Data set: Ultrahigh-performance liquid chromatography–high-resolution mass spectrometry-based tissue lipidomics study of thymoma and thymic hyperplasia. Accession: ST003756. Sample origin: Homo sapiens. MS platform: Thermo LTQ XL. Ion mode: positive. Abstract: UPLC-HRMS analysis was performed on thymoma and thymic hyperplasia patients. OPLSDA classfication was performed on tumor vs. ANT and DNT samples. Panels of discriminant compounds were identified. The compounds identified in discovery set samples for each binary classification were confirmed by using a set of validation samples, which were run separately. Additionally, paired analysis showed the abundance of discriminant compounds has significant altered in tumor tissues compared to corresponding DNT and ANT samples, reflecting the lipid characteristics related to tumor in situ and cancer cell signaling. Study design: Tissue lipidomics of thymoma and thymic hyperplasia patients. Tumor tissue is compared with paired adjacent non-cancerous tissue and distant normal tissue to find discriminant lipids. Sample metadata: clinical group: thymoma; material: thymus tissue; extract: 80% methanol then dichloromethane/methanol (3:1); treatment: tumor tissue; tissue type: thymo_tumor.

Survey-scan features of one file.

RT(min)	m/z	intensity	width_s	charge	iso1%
7.45	791.573	2.1e4	18	-	-
7.45	769.531	1.8e4	6	-	-
7.45	768.770	1.3e4	10	-	-
7.45	315.497	1.3e4	9	-	-
7.46	794.658	6.1e4	11	1	45
7.46	768.655	4.9e4	14	1	46
7.46	795.552	3.0e4	11	-	-
7.46	769.541	2.8e4	22	-	-
7.46	800.374	2.3e4	30	-	-
7.46	817.590	2.0e4	12	-	-
7.46	192.401	1.7e4	12	-	-
7.46	794.768	1.3e4	9	-	-
7.48	795.634	5.8e4	10	-	-
7.48	198.654	3.2e4	15	-	-
7.48	797.632	2.9e4	11	-	-
7.48	768.446	1.3e4	8	-	-
7.49	720.580	5.1e4	31	-	-
7.49	854.573	3.8e4	22	1	54
7.49	200.097	3.8e4	12	-	-
7.49	768.670	3.4e4	11	-	-
7.49	198.905	1.9e4	12	-	-
7.49	785.657	1.5e4	11	-	-
7.49	769.701	1.4e4	8	-	-
7.49	703.598	1.3e4	11	-	-
7.51	768.528	4.1e4	12	-	-
7.51	783.594	2.4e4	9	-	-
7.51	770.567	2.2e4	11	-	-
7.51	742.601	2.2e4	13	-	-
7.51	785.538	1.6e4	9	-	-
7.51	198.147	1.3e4	13	-	-
7.52	794.552	5.5e4	12	-	-
7.52	198.229	5.1e4	10	-	-
7.52	794.712	2.6e4	12	-	-
7.52	786.613	2.5e4	12	-	-
7.52	832.560	1.7e4	7	-	-
7.52	200.102	1.5e4	8	-	-
7.54	812.625	4.0e4	6	-	-
7.54	816.585	3.5e4	11	-	-
7.54	795.536	2.3e4	11	-	-
7.54	827.561	1.3e4	30	-	-
